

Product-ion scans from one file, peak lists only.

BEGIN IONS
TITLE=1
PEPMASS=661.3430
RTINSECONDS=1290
85.023 214
121.099 186
145.053 300
161.124 174
163.061 269
189.164 248
255.211 296
275.988 502
276.997 251
283.204 184
301.216 999
302.220 210
319.228 316
325.114 453
END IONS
